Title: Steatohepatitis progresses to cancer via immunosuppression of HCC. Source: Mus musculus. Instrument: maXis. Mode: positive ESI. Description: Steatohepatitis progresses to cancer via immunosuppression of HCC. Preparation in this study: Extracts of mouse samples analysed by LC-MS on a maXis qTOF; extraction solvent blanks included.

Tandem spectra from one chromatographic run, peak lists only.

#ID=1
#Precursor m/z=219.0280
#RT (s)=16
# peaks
(90.974, 12)
(101.008, 12)
(129.003, 46)
(131.001, 7)
(143.016, 18)
(147.013, 100)
(148.015, 14)
(159.014, 73)
(161.028, 40)
(162.035, 10)
(173.031, 18)
(177.026, 76)
(178.025, 10)
(182.962, 9)
$$$$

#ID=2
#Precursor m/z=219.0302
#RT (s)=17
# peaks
(129.003, 33)
(130.005, 7)
(143.018, 10)
(147.014, 42)
(148.016, 6)
(155.016, 4)
(159.014, 28)
(161.031, 18)
(171.013, 4)
(173.029, 10)
(177.025, 34)
(178.024, 7)
(200.100, 4)
(219.033, 100)
$$$$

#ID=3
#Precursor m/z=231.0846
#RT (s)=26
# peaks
(86.096, 15)
(88.073, 7)
(114.065, 16)
(115.066, 13)
(168.191, 8)
(170.085, 10)
(173.030, 13)
(184.063, 12)
(184.094, 7)
(186.093, 7)
(195.067, 10)
(196.064, 7)
(214.044, 9)
(231.086, 100)
$$$$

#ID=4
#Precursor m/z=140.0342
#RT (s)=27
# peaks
(83.085, 5)
(97.967, 7)
(98.979, 4)
(112.037, 26)
(116.982, 5)
(117.945, 5)
(118.082, 5)
(119.021, 4)
(120.996, 5)
(122.021, 8)
(129.979, 4)
(137.041, 6)
(140.036, 100)
$$$$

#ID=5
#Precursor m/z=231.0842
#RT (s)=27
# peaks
(95.058, 8)
(99.042, 6)
(100.075, 10)
(114.067, 15)
(116.071, 10)
(132.008, 6)
(140.115, 7)
(143.089, 7)
(153.057, 6)
(175.037, 6)
(185.045, 9)
(194.086, 7)
(204.036, 10)
(231.085, 100)
$$$$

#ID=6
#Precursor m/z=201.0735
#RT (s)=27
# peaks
(110.008, 27)
(114.066, 20)
(116.987, 17)
(140.070, 20)
(154.056, 14)
(154.085, 40)
(154.120, 18)
(158.122, 21)
(164.073, 17)
(164.969, 14)
(172.110, 14)
(173.081, 14)
(173.981, 21)
(201.074, 100)
$$$$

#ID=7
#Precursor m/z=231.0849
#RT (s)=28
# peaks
(106.048, 6)
(116.075, 11)
(128.974, 9)
(133.062, 6)
(137.060, 9)
(143.046, 8)
(152.034, 10)
(156.047, 8)
(158.014, 6)
(159.055, 7)
(167.068, 7)
(184.104, 18)
(213.099, 12)
(231.084, 100)
$$$$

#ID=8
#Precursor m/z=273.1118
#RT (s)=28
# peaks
(95.091, 78)
(128.982, 71)
(132.102, 74)
(148.086, 74)
(157.136, 76)
(185.074, 74)
(195.080, 74)
(201.122, 92)
(210.111, 82)
(231.083, 100)
(240.056, 74)
(247.027, 90)
(257.153, 92)
(271.140, 74)
$$$$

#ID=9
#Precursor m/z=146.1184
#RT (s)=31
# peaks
(83.047, 9)
(85.028, 9)
(86.035, 15)
(86.095, 23)
(98.033, 14)
(100.112, 26)
(102.057, 18)
(119.056, 10)
(128.016, 11)
(128.103, 20)
(130.046, 10)
(134.042, 11)
(141.018, 9)
(146.117, 100)
$$$$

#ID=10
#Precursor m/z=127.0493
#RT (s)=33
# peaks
(84.960, 55)
(102.967, 29)
(105.005, 9)
(105.068, 13)
(107.021, 14)
(108.045, 8)
(109.035, 8)
(110.011, 9)
(111.041, 11)
(124.041, 14)
(127.049, 100)
$$$$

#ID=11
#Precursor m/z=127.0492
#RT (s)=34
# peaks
(84.956, 18)
(96.061, 6)
(98.997, 5)
(108.044, 6)
(109.027, 5)
(109.070, 5)
(111.060, 7)
(122.056, 3)
(127.049, 100)
$$$$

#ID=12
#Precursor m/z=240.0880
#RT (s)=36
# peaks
(119.049, 18)
(122.022, 60)
(132.079, 21)
(140.032, 100)
(150.059, 26)
(151.030, 27)
(151.064, 21)
(152.078, 21)
(167.082, 21)
(177.959, 25)
(184.050, 30)
(190.063, 21)
(221.077, 38)
(221.229, 23)
$$$$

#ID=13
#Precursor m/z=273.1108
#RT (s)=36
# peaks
(86.093, 63)
(90.059, 61)
(114.105, 81)
(130.057, 72)
(183.064, 61)
(193.050, 94)
(195.074, 76)
(227.110, 61)
(229.074, 69)
(249.056, 100)
(254.091, 94)
(255.121, 72)
(257.061, 61)
(271.138, 65)
$$$$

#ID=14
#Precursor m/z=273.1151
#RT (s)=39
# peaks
(83.069, 37)
(114.065, 60)
(125.017, 47)
(125.058, 40)
(126.056, 58)
(132.104, 42)
(166.099, 43)
(169.003, 44)
(173.094, 38)
(210.115, 58)
(247.155, 53)
(254.100, 100)
(258.057, 44)
(273.118, 97)
$$$$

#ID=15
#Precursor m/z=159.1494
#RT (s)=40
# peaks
(86.095, 8)
(97.965, 9)
(98.977, 8)
(113.962, 8)
(114.128, 8)
(116.070, 6)
(116.988, 9)
(130.064, 6)
(142.049, 7)
(142.084, 12)
(142.119, 8)
(143.097, 6)
(144.106, 6)
(159.151, 100)
$$$$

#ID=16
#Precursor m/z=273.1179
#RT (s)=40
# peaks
(84.083, 55)
(114.059, 76)
(141.069, 53)
(168.070, 50)
(171.038, 52)
(174.904, 55)
(175.037, 82)
(175.121, 100)
(184.100, 52)
(216.023, 61)
(217.106, 53)
(221.036, 58)
(231.099, 53)
(256.086, 84)
$$$$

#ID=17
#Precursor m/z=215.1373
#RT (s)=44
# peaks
(117.076, 22)
(120.069, 18)
(127.091, 18)
(132.957, 23)
(137.069, 23)
(150.056, 28)
(169.989, 18)
(179.082, 26)
(185.104, 20)
(198.076, 43)
(198.105, 25)
(204.021, 18)
(209.985, 20)
(215.139, 100)
$$$$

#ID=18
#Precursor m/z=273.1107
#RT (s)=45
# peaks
(122.059, 21)
(126.062, 30)
(151.059, 24)
(155.966, 22)
(166.089, 24)
(208.090, 33)
(213.170, 23)
(214.090, 22)
(226.112, 26)
(228.074, 22)
(257.061, 24)
(263.135, 24)
(271.137, 82)
(273.108, 100)
$$$$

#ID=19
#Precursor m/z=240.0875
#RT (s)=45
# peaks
(101.062, 10)
(122.022, 7)
(130.089, 9)
(140.034, 86)
(150.066, 7)
(153.034, 7)
(166.072, 7)
(177.965, 6)
(193.142, 7)
(194.114, 11)
(203.008, 6)
(222.100, 6)
(231.945, 8)
(240.088, 100)
$$$$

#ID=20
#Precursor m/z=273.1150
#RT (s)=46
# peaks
(110.032, 39)
(114.068, 39)
(116.070, 47)
(127.045, 40)
(134.060, 37)
(153.067, 38)
(167.100, 47)
(190.242, 47)
(199.030, 44)
(218.074, 39)
(254.112, 38)
(254.127, 38)
(255.099, 49)
(271.135, 100)
$$$$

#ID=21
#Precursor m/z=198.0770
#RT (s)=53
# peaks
(88.047, 15)
(112.040, 15)
(132.960, 15)
(134.061, 28)
(152.083, 15)
(155.976, 23)
(173.984, 100)
(174.028, 17)
(179.075, 26)
(180.069, 28)
(184.044, 28)
(188.082, 16)
(191.072, 26)
(198.075, 100)
$$$$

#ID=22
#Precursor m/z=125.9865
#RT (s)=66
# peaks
(84.959, 100)
(98.058, 8)
(102.969, 27)
(109.040, 9)
(120.974, 6)
$$$$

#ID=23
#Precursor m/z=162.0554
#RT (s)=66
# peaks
(85.065, 9)
(98.976, 10)
(104.056, 11)
(113.965, 11)
(114.090, 9)
(116.986, 13)
(129.136, 11)
(134.062, 9)
(144.052, 15)
(146.085, 9)
(152.014, 11)
(153.085, 15)
(156.110, 10)
(162.057, 100)
$$$$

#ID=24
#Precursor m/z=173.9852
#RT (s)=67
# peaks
(112.078, 40)
(119.024, 37)
(121.007, 55)
(128.986, 55)
(131.090, 53)
(150.009, 68)
(150.071, 47)
(151.075, 87)
(155.970, 100)
(156.138, 53)
(159.041, 48)
(162.042, 56)
(163.052, 45)
(173.984, 40)
$$$$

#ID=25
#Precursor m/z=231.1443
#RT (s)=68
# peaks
(81.068, 12)
(83.047, 13)
(114.067, 61)
(128.109, 13)
(129.105, 13)
(153.072, 19)
(164.095, 12)
(186.052, 13)
(200.057, 16)
(209.055, 13)
(209.095, 13)
(214.110, 16)
(228.053, 13)
(231.147, 100)
$$$$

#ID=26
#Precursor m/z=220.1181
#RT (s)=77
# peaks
(90.054, 35)
(114.062, 8)
(126.095, 13)
(128.105, 9)
(132.045, 10)
(133.031, 10)
(152.008, 9)
(166.115, 9)
(173.128, 16)
(176.088, 13)
(201.109, 9)
(202.108, 26)
(203.157, 9)
(220.120, 100)
$$$$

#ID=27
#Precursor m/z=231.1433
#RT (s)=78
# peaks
(87.057, 16)
(95.046, 12)
(110.075, 13)
(111.061, 14)
(114.065, 30)
(137.061, 21)
(164.061, 12)
(165.935, 10)
(185.089, 22)
(200.033, 13)
(209.128, 14)
(214.115, 14)
(222.136, 11)
(231.141, 100)
$$$$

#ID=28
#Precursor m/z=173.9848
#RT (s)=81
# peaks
(84.959, 44)
(97.063, 41)
(111.987, 48)
(115.077, 55)
(128.054, 42)
(129.108, 44)
(139.175, 46)
(150.027, 42)
(155.075, 45)
(155.974, 100)
(156.140, 59)
(158.006, 62)
(162.007, 44)
(173.983, 56)
$$$$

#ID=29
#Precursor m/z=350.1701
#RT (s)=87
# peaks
(132.082, 13)
(156.068, 16)
(176.069, 22)
(219.112, 15)
(269.132, 13)
(272.113, 19)
(305.108, 58)
(306.120, 27)
(307.127, 32)
(332.088, 18)
(338.141, 13)
(348.156, 29)
(348.184, 16)
(350.170, 100)
$$$$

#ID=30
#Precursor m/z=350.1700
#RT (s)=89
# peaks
(160.040, 12)
(164.070, 14)
(201.121, 17)
(210.090, 13)
(215.143, 11)
(216.064, 16)
(221.087, 14)
(305.111, 24)
(321.014, 13)
(335.166, 11)
(348.100, 18)
(348.133, 29)
(348.164, 20)
(350.171, 100)
$$$$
